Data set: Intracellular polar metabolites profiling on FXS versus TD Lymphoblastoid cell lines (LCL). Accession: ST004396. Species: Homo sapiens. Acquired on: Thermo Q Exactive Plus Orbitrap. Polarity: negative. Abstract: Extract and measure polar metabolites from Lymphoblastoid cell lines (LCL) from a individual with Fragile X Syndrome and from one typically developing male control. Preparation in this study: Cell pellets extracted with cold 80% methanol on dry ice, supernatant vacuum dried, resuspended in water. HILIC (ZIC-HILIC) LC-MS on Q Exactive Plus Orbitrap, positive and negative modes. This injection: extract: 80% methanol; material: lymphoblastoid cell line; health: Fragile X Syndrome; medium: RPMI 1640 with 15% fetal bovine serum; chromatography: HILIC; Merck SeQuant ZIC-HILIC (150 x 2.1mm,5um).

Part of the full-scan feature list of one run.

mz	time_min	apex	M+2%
362.958	7.33	4.5e4	-
137.891	7.33	4.0e4	-
303.002	7.33	1.2e5	42
256.059	7.33	6.1e4	-
236.799	7.33	4.9e4	-
360.961	7.33	3.8e4	-
154.868	7.35	1.3e5	-
208.789	7.35	9.6e4	-
153.868	7.35	8.3e4	-
305.045	7.35	6.4e4	-
132.899	7.35	6.0e4	-
230.801	7.35	4.6e4	-
232.801	7.35	4.5e4	-
260.998	7.36	1.4e5	-
133.059	7.37	1.1e5	-
259.059	7.37	7.3e4	-
126.018	7.37	4.5e4	-
172.105	7.37	4.1e4	-
262.996	7.38	1.3e5	-
360.088	7.38	4.5e4	-
75.007	7.40	3.2e5	-
136.891	7.40	3.1e5	-
78.917	7.40	2.9e5	-
209.934	7.40	1.6e5	-
138.874	7.40	1.2e5	-
338.966	7.40	8.8e4	105
191.019	7.40	8.4e4	-
89.026	7.40	7.1e4	-
138.859	7.40	6.8e4	-
200.805	7.40	5.8e4	-
170.828	7.40	5.5e4	-
261.056	7.40	5.0e4	-
174.838	7.40	4.8e4	-
302.990	7.40	4.6e4	-
344.928	7.40	4.0e4	-
136.862	7.42	3.5e5	-
193.013	7.42	2.1e5	-
110.974	7.42	2.1e5	-
110.925	7.42	1.9e5	-
114.030	7.42	1.9e5	-
